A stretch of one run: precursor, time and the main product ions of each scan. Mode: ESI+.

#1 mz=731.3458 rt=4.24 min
mz <- c(731.3458, 728.4162, 726.7923, 599.2253, 596.6001, 581.2454, 576.2202, 569.2843, 559.0558, 511.1285, 496.1789, 468.3174, 421.1060, 415.2021, 390.2027, 374.6555, 374.1558, 369.2611, 368.2538, 351.2461, 350.2351, 350.2067, 325.1316, 318.1269, 315.0509, 302.1719, 293.1349, 275.2020, 272.1565, 269.1735, 263.1976, 207.0617, 183.0929, 175.0385, 163.0786, 137.1250)
intensity <- c(100, 3, 3, 3, 3, 4, 3, 6, 3, 4, 3, 3, 3, 3, 3, 3, 5, 5, 3, 6, 4, 3, 4, 5, 3, 3, 4, 3, 5, 6, 3, 10, 3, 6, 3, 3)

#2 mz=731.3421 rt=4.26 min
mz <- c(731.3452, 729.4014, 729.3362, 728.3107, 713.6241, 698.4189, 660.5878, 583.3628, 577.1450, 570.3161, 569.3062, 553.1766, 519.1564, 468.2141, 447.3208, 417.3833, 373.0905, 369.1354, 358.0706, 351.2658, 333.1514, 272.1351, 233.1537, 233.0819, 229.1444, 221.0813, 209.1008, 201.0587, 179.0555, 176.0820, 164.0636, 160.1146, 148.0289, 147.0445, 118.0914, 85.0268)
intensity <- c(100, 4, 6, 8, 6, 4, 4, 4, 4, 3, 8, 4, 4, 3, 4, 4, 4, 4, 5, 5, 5, 4, 4, 4, 4, 13, 4, 4, 4, 4, 4, 4, 4, 3, 4, 4)

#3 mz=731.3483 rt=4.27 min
mz <- c(731.3468, 729.3276, 728.8414, 728.3262, 717.2155, 695.2388, 685.2183, 658.6920, 641.3149, 586.2425, 570.3749, 570.2975, 569.2966, 416.0382, 415.2841, 414.2100, 383.1205, 369.1621, 367.2538, 365.1086, 350.2311, 347.0840, 325.1253, 298.1496, 294.0734, 269.1725, 253.1449, 228.0558, 221.0822, 207.0665, 197.0655, 163.0930, 160.1161, 158.9944, 150.1007, 147.1123)
intensity <- c(100, 3, 3, 2, 2, 2, 2, 2, 2, 2, 2, 3, 12, 2, 2, 2, 4, 2, 2, 6, 3, 2, 4, 2, 2, 4, 2, 2, 3, 5, 2, 2, 2, 2, 2, 4)

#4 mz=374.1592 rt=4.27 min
mz <- c(374.1537, 372.2443, 366.1693, 349.1662, 344.2751, 333.1154, 326.1159, 325.1252, 319.1119, 318.1125, 308.1214, 305.1071, 293.1339, 292.1347, 287.1094, 285.0960, 270.9109, 269.1379, 251.0894, 244.0928, 219.0871, 219.0165, 214.1000, 211.0584, 200.0682, 196.0307, 195.0681, 191.0774, 168.0562, 160.1181, 152.0635, 150.1771, 149.0130, 111.1143, 99.0446, 91.0464)
intensity <- c(41, 7, 7, 8, 12, 19, 7, 100, 9, 7, 6, 7, 17, 7, 7, 11, 7, 7, 6, 26, 6, 9, 8, 16, 6, 6, 7, 15, 8, 6, 9, 9, 7, 7, 6, 8)

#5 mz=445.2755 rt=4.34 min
mz <- c(445.2758, 443.2618, 441.5233, 440.9378, 440.5213, 426.3036, 416.0038, 399.1379, 367.2917, 346.0741, 346.0018, 337.1563, 336.1714, 291.1193, 285.0757, 284.1001, 274.9651, 253.1733, 253.1066, 250.9254, 247.0845, 236.0494, 233.1747, 219.9497, 175.1245, 170.9674, 161.0408, 160.0758, 159.1147, 140.1149, 130.0943, 110.0701, 99.0835, 93.0677)
intensity <- c(100, 10, 5, 2, 2, 3, 3, 2, 4, 4, 4, 3, 3, 2, 4, 2, 4, 4, 3, 3, 2, 3, 3, 5, 4, 3, 3, 2, 2, 3, 3, 3, 4, 3)

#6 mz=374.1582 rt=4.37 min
mz <- c(374.1569, 372.2184, 371.2418, 360.0890, 359.0770, 356.1638, 330.0601, 325.1223, 315.0749, 314.0766, 313.0724, 293.1317, 287.0528, 286.0778, 275.0373, 262.1372, 255.0400, 253.0730, 252.0948, 245.0473, 243.0629, 240.0807, 239.0448, 237.1750, 237.0851, 236.1063, 216.0477, 198.9853, 190.0414, 189.1343, 181.0797, 179.9324, 177.0532, 150.0493, 143.0848, 95.0843)
intensity <- c(68, 31, 19, 100, 24, 22, 23, 49, 25, 52, 21, 18, 21, 23, 24, 27, 31, 19, 27, 26, 23, 23, 27, 23, 27, 26, 21, 19, 30, 20, 22, 26, 24, 20, 20, 29)

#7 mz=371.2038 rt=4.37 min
mz <- c(371.2044, 369.1947, 360.2405, 360.0631, 356.1277, 350.6765, 345.0316, 342.0697, 338.1440, 325.2750, 318.1072, 314.0755, 313.0334, 311.0577, 309.0990, 293.1253, 277.2193, 273.0946, 271.0568, 266.9976, 252.0909, 251.0767, 246.1495, 236.9821, 235.1292, 219.2071, 217.1387, 207.1594, 207.1325, 205.0345, 177.0003, 156.0262, 131.0006, 102.0932, 91.0249, 79.0535)
intensity <- c(100, 10, 10, 16, 8, 8, 9, 13, 9, 7, 14, 20, 7, 6, 7, 8, 9, 7, 7, 7, 10, 6, 8, 6, 6, 6, 11, 8, 6, 7, 12, 9, 10, 9, 7, 7)

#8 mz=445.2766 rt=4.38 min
mz <- c(445.2760, 443.3325, 439.2965, 428.2865, 427.2395, 425.3176, 422.0434, 418.1623, 400.2020, 398.7044, 391.1835, 367.2690, 352.9948, 337.0504, 329.1757, 315.1234, 313.0918, 311.1153, 303.1093, 287.0915, 279.8361, 277.1041, 266.9786, 263.1096, 254.1614, 235.1668, 235.0558, 188.0020, 183.1131, 175.1339, 175.0536, 173.0972, 155.0679, 131.0663, 97.1028, 76.9101)
intensity <- c(100, 2, 1, 1, 1, 2, 1, 3, 1, 3, 2, 1, 1, 2, 2, 2, 1, 2, 2, 2, 1, 1, 2, 2, 1, 2, 1, 2, 2, 2, 2, 3, 2, 1, 2, 2)

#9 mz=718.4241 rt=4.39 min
mz <- c(718.4202, 716.3828, 679.3759, 637.3665, 562.1982, 543.2078, 530.2895, 523.3253, 475.3374, 469.2049, 455.3192, 454.3449, 453.3445, 443.0778, 437.3438, 435.3333, 414.1324, 411.1175, 383.1327, 374.6573, 357.0688, 348.2238, 345.0902, 311.2228, 311.0714, 283.1831, 280.1216, 275.2704, 252.0907, 239.1460, 237.0288, 209.0958, 173.0683, 163.0370, 145.0679, 97.1017)
intensity <- c(81, 17, 41, 14, 17, 12, 11, 13, 16, 13, 11, 28, 97, 13, 12, 100, 12, 17, 11, 17, 14, 11, 17, 12, 12, 13, 18, 14, 12, 12, 17, 12, 12, 16, 20, 17)

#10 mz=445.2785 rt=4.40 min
mz <- c(445.2771, 443.1026, 428.3237, 426.3138, 400.1927, 395.2498, 391.0153, 390.1470, 387.1315, 380.1759, 379.2621, 363.1759, 361.2470, 359.0754, 351.0059, 350.2462, 332.1396, 325.0374, 285.1053, 284.9318, 275.1155, 275.0872, 271.1284, 257.0243, 253.1307, 241.0934, 233.1821, 233.0612, 230.9285, 227.1254, 213.1500, 207.0096, 175.1165, 174.9678, 121.0935, 117.0947)
intensity <- c(100, 2, 2, 3, 2, 3, 2, 2, 1, 3, 1, 2, 1, 2, 1, 1, 2, 2, 2, 1, 2, 1, 2, 1, 2, 1, 2, 3, 2, 2, 2, 1, 2, 2, 3, 2)

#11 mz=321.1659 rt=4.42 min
mz <- c(321.1696, 311.1463, 309.1517, 274.0387, 250.9497, 195.0217, 185.0989, 171.0074, 127.0359, 100.9792)
intensity <- c(100, 6, 9, 6, 6, 7, 4, 10, 11, 7)

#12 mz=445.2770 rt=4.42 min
mz <- c(445.2795, 443.2653, 428.7592, 428.2874, 417.1154, 379.1344, 369.1205, 366.1580, 354.1003, 335.1817, 325.2202, 323.1324, 319.0570, 317.1265, 307.0605, 291.0334, 238.0749, 221.0809, 213.0418, 196.9085, 167.0217, 158.9885, 116.0461)
intensity <- c(100, 7, 3, 4, 4, 4, 5, 6, 6, 4, 3, 4, 4, 4, 3, 3, 5, 3, 5, 5, 4, 5, 6)

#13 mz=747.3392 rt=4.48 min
mz <- c(747.3394, 744.8350, 700.7552, 663.2679, 662.2695, 661.2738, 619.2643, 599.6270, 593.2396, 535.2008, 521.1859, 499.2106, 493.1462, 444.1123, 443.1386, 421.1424, 373.1274, 365.1098, 363.0862, 349.2376, 347.0961, 345.1105, 345.0567, 343.0798, 307.2314, 264.0676, 261.0984, 257.0676, 247.1343, 201.0296, 199.0934, 197.0260, 185.0403, 161.1307, 145.0457, 136.1187)
intensity <- c(100, 7, 4, 6, 10, 22, 16, 5, 8, 3, 4, 4, 6, 4, 6, 4, 23, 3, 9, 4, 4, 6, 4, 4, 4, 4, 4, 6, 4, 4, 5, 4, 5, 4, 4, 3)

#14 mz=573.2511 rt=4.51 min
mz <- c(573.2520, 571.2967, 570.3166, 570.2885, 561.2032, 558.8007, 557.3799, 526.5169, 501.2382, 500.3159, 486.1894, 466.1241, 434.1002, 397.1752, 395.1127, 384.9183, 383.2641, 379.2047, 345.0924, 343.1232, 295.0354, 261.1230, 258.0871, 249.0694, 213.0308, 205.1494, 205.0691, 201.0529, 193.0562, 165.0938, 161.0943, 149.1295, 133.0601, 132.0505, 127.0384, 99.0453)
intensity <- c(100, 4, 3, 5, 2, 3, 2, 2, 3, 2, 3, 3, 2, 2, 5, 2, 2, 2, 2, 3, 3, 2, 2, 2, 3, 2, 3, 2, 2, 3, 2, 3, 2, 2, 3, 7)

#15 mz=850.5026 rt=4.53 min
mz <- c(850.4970, 812.4586, 811.4963, 808.9888, 808.0135, 752.1896, 691.4465, 691.2026, 675.3578, 633.3351, 586.4191, 585.4976, 585.4254, 568.4125, 567.4109, 527.2656, 492.8019, 400.2072, 318.0170, 284.8605, 276.1289, 241.2147, 239.1587, 221.1368, 208.0749, 191.0677, 177.1068, 177.0555, 161.1263, 159.0277, 153.0581, 133.0807, 121.0575, 111.1173, 99.0584, 89.0556)
intensity <- c(100, 9, 18, 9, 32, 11, 8, 8, 7, 11, 10, 8, 46, 8, 30, 7, 8, 7, 8, 8, 8, 9, 7, 8, 7, 7, 7, 12, 7, 9, 7, 12, 7, 8, 7, 13)

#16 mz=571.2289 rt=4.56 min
mz <- c(571.2275, 569.2977, 527.2413, 371.1375, 324.1791, 323.1745, 321.1655, 306.1707, 305.1638, 298.1031, 275.1290, 251.1223, 231.0493, 207.1151, 183.1197, 178.1312, 177.1268, 173.1278, 172.0764, 161.1316, 160.1177, 159.1431, 159.1149, 159.0281, 157.0984, 147.1199, 147.0548, 145.0500, 131.0834, 127.0361, 118.0717, 117.0688, 115.0501, 105.0674, 85.0274, 81.0319)
intensity <- c(100, 2, 1, 1, 7, 37, 1, 2, 4, 1, 1, 2, 2, 1, 1, 1, 8, 1, 1, 1, 6, 1, 43, 4, 1, 1, 9, 2, 5, 5, 2, 17, 1, 3, 2, 2)

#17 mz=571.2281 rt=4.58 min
mz <- c(571.2281, 569.2911, 527.2427, 371.1472, 327.1533, 324.1756, 323.1748, 321.1596, 306.1648, 305.1632, 267.1378, 251.1240, 249.0757, 231.0505, 201.1270, 178.1344, 177.1277, 160.1206, 159.1156, 159.0798, 159.0264, 148.0513, 147.1149, 147.0539, 146.1096, 131.0865, 127.0375, 119.0835, 117.0680, 115.0523, 109.0302, 105.0680, 99.0444)
intensity <- c(100, 7, 1, 1, 1, 4, 21, 1, 1, 2, 1, 1, 1, 1, 2, 1, 6, 3, 20, 1, 1, 1, 1, 5, 1, 1, 2, 1, 5, 2, 1, 1, 1)

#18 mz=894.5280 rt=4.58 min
mz <- c(894.5247, 891.4481, 891.3826, 875.3345, 856.5020, 855.4924, 814.5009, 813.4647, 767.3134, 711.3212, 641.2737, 630.4559, 630.4142, 629.4582, 612.4604, 611.4523, 567.4124, 537.2556, 443.1317, 433.1213, 416.1056, 346.0601, 345.0547, 331.0593, 289.0930, 275.1282, 271.0818, 242.2048, 211.1664, 177.1108, 145.0482, 128.0374, 127.0346, 103.0393, 97.1008, 89.0577)
intensity <- c(100, 10, 25, 11, 12, 25, 9, 12, 12, 10, 11, 17, 11, 39, 9, 30, 12, 10, 40, 10, 9, 18, 22, 9, 20, 10, 13, 9, 11, 14, 31, 9, 28, 9, 26, 16)

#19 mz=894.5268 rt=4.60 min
mz <- c(894.5150, 856.2200, 855.4852, 855.4441, 799.7780, 630.4531, 629.4370, 611.4423, 451.1289, 444.1374, 443.1742, 443.1273, 438.0329, 433.1388, 397.2556, 348.0760, 347.0623, 346.0708, 345.0630, 340.9781, 317.0686, 284.0629, 253.0726, 217.0559, 203.1837, 185.0413, 181.0100, 172.9450, 161.0931, 150.1343, 145.0503, 137.0055, 133.0154, 127.0313, 85.0289, 81.0720)
intensity <- c(61, 12, 16, 14, 12, 15, 24, 22, 12, 14, 13, 100, 13, 18, 15, 15, 17, 54, 36, 15, 12, 12, 15, 13, 14, 13, 11, 14, 13, 12, 21, 11, 11, 15, 12, 14)

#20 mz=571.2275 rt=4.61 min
mz <- c(571.2264, 569.2953, 568.2104, 551.0563, 534.6956, 532.2311, 527.2365, 505.2077, 479.2669, 398.1644, 374.1481, 365.1617, 351.1000, 324.1785, 323.1747, 305.1763, 285.2252, 268.9562, 250.1319, 249.1846, 227.1540, 223.1255, 190.1803, 178.1254, 177.1233, 163.0392, 160.1138, 159.1131, 159.0267, 147.0557, 135.1133, 127.0380, 117.0688, 112.0865, 109.0297, 85.0251)
intensity <- c(100, 59, 3, 3, 4, 6, 3, 3, 4, 5, 3, 3, 3, 10, 27, 6, 3, 3, 3, 3, 3, 3, 5, 6, 10, 4, 3, 15, 4, 5, 4, 5, 5, 4, 5, 4)

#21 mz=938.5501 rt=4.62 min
mz <- c(938.5512, 935.4160, 933.6202, 900.5197, 899.5620, 899.5216, 891.4201, 881.4489, 858.5143, 857.5100, 846.3981, 778.8503, 696.4186, 695.2051, 693.4457, 674.5312, 674.4806, 673.4713, 655.4667, 651.4839, 553.2764, 503.3250, 481.2456, 391.1651, 355.2964, 355.1190, 328.1350, 283.1804, 241.2113, 189.1132, 187.1152, 177.0382, 161.1139, 133.0896, 89.0570, 85.0275)
intensity <- c(100, 6, 6, 13, 8, 10, 7, 6, 10, 11, 7, 7, 6, 6, 6, 7, 13, 20, 21, 6, 7, 6, 6, 6, 6, 7, 7, 6, 11, 8, 7, 8, 6, 7, 15, 7)

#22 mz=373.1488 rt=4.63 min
mz <- c(373.1521, 371.2314, 364.1418, 359.0858, 358.0947, 356.0712, 355.2648, 343.0600, 342.0753, 326.9200, 325.1312, 320.6548, 317.0691, 314.1386, 294.1393, 293.1280, 292.1623, 292.1225, 280.1417, 270.0710, 265.0962, 257.1189, 247.0819, 213.0106, 205.0819, 200.0408, 199.0311, 196.9951, 192.0638, 177.0079, 157.0155, 156.0314, 145.0474, 143.9976, 131.0029, 97.0248)
intensity <- c(100, 12, 7, 6, 10, 6, 9, 8, 6, 6, 15, 8, 7, 8, 15, 8, 8, 51, 7, 6, 9, 16, 7, 10, 6, 7, 7, 6, 7, 17, 6, 12, 9, 6, 8, 6)

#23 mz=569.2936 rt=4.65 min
mz <- c(569.2911, 567.2825, 566.9118, 552.2778, 527.0042, 509.9222, 487.2083, 482.2341, 479.2660, 474.6976, 471.2159, 469.3259, 469.1941, 404.1506, 400.0127, 398.0569, 382.1602, 347.0885, 339.1561, 327.2093, 323.1701, 312.1581, 307.2326, 305.1611, 265.2437, 260.2205, 242.1112, 241.1313, 227.0927, 209.0742, 195.0891, 189.1564, 160.1184, 159.1155, 133.0593, 89.0600)
intensity <- c(100, 5, 2, 2, 2, 3, 2, 2, 2, 2, 4, 2, 2, 2, 2, 2, 2, 3, 3, 2, 3, 2, 3, 2, 2, 2, 2, 2, 2, 2, 2, 2, 2, 3, 2, 2)

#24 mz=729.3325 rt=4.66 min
mz <- c(729.3368, 727.3464, 727.2970, 631.2245, 619.6897, 607.2648, 590.7549, 589.2176, 567.2822, 509.2811, 505.3295, 475.1265, 453.1639, 449.3545, 427.1197, 382.6818, 367.1778, 366.2389, 355.0899, 346.9507, 309.1844, 306.1842, 306.1201, 299.0750, 291.1985, 291.1317, 269.1714, 241.1190, 241.0625, 231.0499, 230.0852, 200.1132, 155.1075, 135.1155, 111.0640, 95.0445)
intensity <- c(100, 6, 9, 7, 6, 7, 5, 5, 7, 7, 5, 6, 6, 5, 5, 6, 5, 12, 5, 7, 6, 6, 7, 5, 6, 5, 8, 5, 5, 5, 6, 6, 7, 6, 5, 7)

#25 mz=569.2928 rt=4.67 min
mz <- c(569.2933, 567.2818, 566.2159, 563.6581, 551.2633, 526.5093, 523.2753, 520.1679, 501.7119, 488.2238, 480.2966, 456.6894, 440.2980, 407.1809, 362.1522, 355.1112, 347.1640, 326.7036, 323.1615, 322.2473, 307.1627, 299.0938, 280.1317, 271.1749, 269.1820, 253.1753, 246.9064, 233.0851, 229.1372, 221.0629, 205.0442, 201.1357, 194.1631, 168.0781, 87.0457, 81.0328)
intensity <- c(100, 5, 2, 3, 3, 4, 3, 2, 2, 2, 2, 2, 2, 2, 2, 2, 3, 2, 3, 2, 2, 2, 2, 2, 2, 2, 2, 2, 2, 2, 2, 2, 2, 2, 2, 2)

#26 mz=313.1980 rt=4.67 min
mz <- c(313.1969, 311.1501, 295.2321, 294.0142, 271.1011, 263.0086, 217.0551, 183.1025, 161.1409, 111.0612)
intensity <- c(100, 3, 2, 6, 4, 3, 3, 2, 3, 5)

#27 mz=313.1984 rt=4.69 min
mz <- c(313.1969, 311.1964, 294.2268, 271.1613, 267.1117, 253.9825, 250.1019, 202.1059, 184.1312, 183.0898, 181.1137, 177.0483, 171.0616, 157.1033, 151.1057, 131.0417, 127.1456, 120.0451, 117.0895)
intensity <- c(100, 5, 2, 2, 3, 3, 2, 4, 3, 3, 2, 3, 3, 2, 3, 4, 3, 2, 3)

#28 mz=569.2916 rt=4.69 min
mz <- c(569.2913, 567.2684, 557.6877, 554.3277, 503.0979, 489.2332, 485.1461, 483.1758, 468.8284, 460.7438, 427.9811, 409.2996, 407.2476, 379.2372, 363.1461, 353.2036, 346.9683, 345.1010, 324.1822, 321.1542, 319.2273, 287.1888, 264.0793, 263.1206, 205.0143, 197.0908, 177.0124, 173.1337, 172.0441, 165.1091, 161.0564, 150.0987, 142.0848, 118.0803, 113.0626, 79.0537)
intensity <- c(100, 9, 7, 8, 6, 6, 8, 7, 9, 6, 10, 8, 17, 7, 6, 7, 7, 8, 7, 6, 6, 7, 6, 10, 6, 6, 11, 7, 7, 7, 7, 7, 7, 8, 9, 9)

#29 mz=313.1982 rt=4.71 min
mz <- c(313.1969, 311.2303, 311.1945, 300.9309, 295.9870, 291.1080, 282.0649, 282.0420, 281.1100, 278.2160, 274.0646, 226.0582, 223.1242, 218.1002, 199.1486, 181.1444, 160.1366, 150.0633, 149.0901, 147.0645, 115.0338, 97.0332)
intensity <- c(100, 6, 3, 5, 6, 5, 7, 5, 6, 5, 6, 3, 5, 7, 5, 7, 5, 7, 3, 5, 5, 3)

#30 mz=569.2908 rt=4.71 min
mz <- c(569.2951, 567.3081, 567.2534, 567.2142, 543.1949, 537.6846, 527.0098, 526.4980, 474.9282, 471.0086, 470.1828, 464.7082, 453.0675, 440.2839, 436.7931, 429.0911, 397.0886, 380.9125, 377.1173, 365.1314, 352.2520, 348.1832, 325.1686, 323.1755, 303.2305, 270.1555, 269.1368, 249.0044, 243.0636, 207.0605, 205.1079, 201.0925, 163.0449, 159.1145, 145.0509, 128.0612)
intensity <- c(100, 14, 16, 12, 7, 10, 8, 24, 12, 9, 10, 13, 7, 7, 9, 9, 7, 11, 11, 8, 7, 13, 11, 10, 8, 7, 7, 9, 9, 9, 9, 10, 9, 8, 7, 7)

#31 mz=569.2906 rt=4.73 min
mz <- c(569.2960, 567.7504, 534.0550, 526.5139, 514.1449, 492.8382, 463.9876, 453.4142, 448.1682, 434.1005, 434.0028, 432.1604, 406.6799, 395.0037, 373.0408, 351.1034, 351.0337, 319.1510, 317.0293, 315.0280, 285.1648, 283.0758, 274.1180, 269.1342, 249.0636, 244.9974, 241.0212, 219.1791, 219.0621, 217.1517, 201.0117, 188.0500, 175.0358, 167.1048, 159.1185, 149.1338)
intensity <- c(100, 9, 8, 12, 14, 8, 11, 10, 11, 12, 8, 8, 10, 13, 8, 9, 12, 8, 9, 8, 10, 10, 11, 9, 11, 10, 11, 13, 13, 10, 9, 13, 8, 11, 12, 8)

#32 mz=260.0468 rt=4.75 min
mz <- c(260.0451, 243.0479, 243.0038, 228.0196, 227.0399, 226.0423, 225.0400, 224.9940, 224.0619, 224.0307, 223.0627, 223.0121, 213.0720, 209.0137, 208.9746, 208.0289, 207.0221, 199.9858, 196.0349, 196.0159, 195.0326, 190.0002, 187.0214, 186.0286, 174.0437, 169.0355, 168.9897, 168.0272, 167.0308, 159.0265, 158.0234, 155.0214, 138.0084, 134.0133, 114.9524, 109.1022)
intensity <- c(62, 4, 7, 8, 43, 97, 100, 11, 97, 5, 55, 4, 4, 10, 4, 4, 5, 4, 11, 7, 32, 4, 11, 42, 5, 5, 3, 4, 11, 9, 6, 4, 4, 5, 5, 5)

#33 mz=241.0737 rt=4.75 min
mz <- c(241.0747, 232.9847, 228.0323, 228.0043, 227.0207, 226.0418, 225.0720, 225.0414, 224.0637, 223.2026, 223.0631, 210.0115, 209.0114, 208.0342, 207.9921, 207.0296, 196.9717, 182.9637, 168.1384, 151.0236, 149.0452, 139.0369, 95.0462)
intensity <- c(4, 3, 4, 3, 21, 18, 10, 100, 13, 3, 54, 7, 8, 8, 3, 7, 5, 3, 3, 3, 2, 4, 3)

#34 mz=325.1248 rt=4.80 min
mz <- c(325.1249, 316.0355, 315.0434, 301.2126, 300.9926, 271.1265, 267.1884, 249.2427, 225.0413, 203.1194, 191.1105, 183.1750, 177.0715, 130.9788)
intensity <- c(100, 4, 27, 5, 7, 4, 5, 4, 18, 7, 4, 7, 7, 4)

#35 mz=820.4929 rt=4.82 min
mz <- c(820.4889, 818.2944, 817.2825, 799.3835, 781.4626, 672.2306, 671.2333, 639.9362, 589.7320, 555.4124, 543.2390, 538.4169, 537.4126, 510.1759, 509.1836, 395.1100, 385.1352, 369.0926, 368.0847, 367.0803, 341.0675, 339.0476, 325.1556, 310.1324, 309.0899, 308.1215, 308.0933, 296.3566, 281.1687, 267.1639, 255.2268, 233.0585, 177.0605, 177.0184, 133.0828, 81.0706)
intensity <- c(100, 15, 36, 21, 21, 23, 69, 12, 12, 25, 14, 13, 18, 15, 19, 11, 12, 21, 25, 63, 11, 24, 15, 12, 13, 15, 39, 15, 17, 21, 18, 12, 11, 12, 20, 14)

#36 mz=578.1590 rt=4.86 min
mz <- c(578.1624, 570.6536, 546.2872, 447.8186, 398.8790, 395.0877, 392.1111, 387.0823, 386.0804, 382.0815, 380.8097, 379.0702, 378.7318, 377.6568, 377.0865, 374.8132, 372.0651, 371.0590, 365.0516, 362.0566, 357.0608, 351.2470, 350.2353, 343.0822, 343.0591, 330.8696, 309.1783, 299.0333, 290.7877, 257.1915, 249.0538, 204.0292, 159.1150, 130.0834, 125.0598, 105.0151)
intensity <- c(100, 10, 5, 5, 7, 9, 6, 9, 48, 6, 7, 14, 6, 5, 5, 6, 7, 47, 7, 8, 9, 6, 11, 6, 6, 6, 5, 6, 7, 8, 6, 5, 6, 6, 8, 5)

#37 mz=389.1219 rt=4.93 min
mz <- c(389.1267, 387.2318, 379.1930, 374.0950, 373.0801, 369.2344, 361.0740, 360.0517, 360.0349, 359.0755, 350.9649, 347.0985, 344.0494, 327.0462, 325.2013, 316.0555, 296.8445, 289.0457, 287.0493, 273.0806, 273.0574, 271.0562, 260.0646, 259.0590, 245.0465, 235.1131, 228.0427, 225.0486, 210.8969, 208.1330, 193.0103, 165.0555)
intensity <- c(100, 19, 4, 4, 8, 8, 5, 5, 5, 60, 4, 3, 5, 5, 5, 5, 4, 4, 5, 8, 3, 8, 5, 6, 10, 4, 7, 5, 5, 5, 4, 5)

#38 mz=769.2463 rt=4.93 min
mz <- c(765.2522, 719.4673, 692.8478, 681.2635, 640.1089, 619.2825, 607.7949, 580.6243, 500.1853, 498.7954, 496.1616, 461.3260, 456.9610, 447.1922, 398.1292, 397.1199, 396.1117, 395.1883, 395.1090, 395.0236, 387.0540, 380.0853, 367.0820, 365.0558, 356.0393, 355.1180, 323.0409, 303.0338, 291.9186, 239.0875, 179.0618, 165.0536, 163.1164, 160.0830, 121.0261, 93.0731)
intensity <- c(3, 4, 3, 2, 2, 3, 3, 3, 3, 2, 3, 3, 3, 2, 6, 23, 16, 5, 100, 3, 2, 6, 3, 3, 3, 3, 2, 3, 3, 4, 2, 2, 2, 2, 3, 3)

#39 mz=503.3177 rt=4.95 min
mz <- c(503.3195, 501.2981, 501.1799, 497.2968, 495.0900, 483.4095, 483.3373, 483.2657, 466.9451, 453.2134, 437.1671, 426.2003, 413.1303, 395.4832, 374.1599, 349.0078, 337.9380, 329.0650, 326.2177, 313.1208, 305.1026, 302.0607, 266.1131, 265.9992, 265.1419, 263.0355, 233.1745, 217.0720, 202.9835, 124.1096, 117.0911)
intensity <- c(100, 4, 2, 4, 3, 2, 3, 2, 3, 5, 3, 3, 3, 4, 3, 2, 6, 3, 4, 4, 4, 3, 2, 3, 5, 3, 4, 4, 3, 2, 5)

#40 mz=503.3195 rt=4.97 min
mz <- c(503.3178, 501.3074, 500.4385, 500.3770, 484.3084, 483.3449, 483.2916, 479.1989, 459.2215, 429.2666, 426.9727, 401.9201, 387.2504, 387.1226, 386.2497, 381.2190, 379.0971, 370.9697, 355.0762, 349.0717, 329.1507, 314.7201, 313.1229, 310.0072, 308.0829, 272.9007, 258.1519, 204.1719, 202.1032, 183.0481, 176.1340, 119.0943, 117.0838, 79.0527)
intensity <- c(100, 2, 1, 2, 2, 4, 2, 2, 1, 2, 2, 1, 1, 2, 2, 1, 2, 2, 2, 2, 2, 1, 1, 3, 2, 2, 2, 1, 2, 2, 2, 2, 2, 3)

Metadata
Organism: Citrus sinensis
Acquired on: maXis 4G
Extract: ethanol (100%)
Material: leaf
Dataset: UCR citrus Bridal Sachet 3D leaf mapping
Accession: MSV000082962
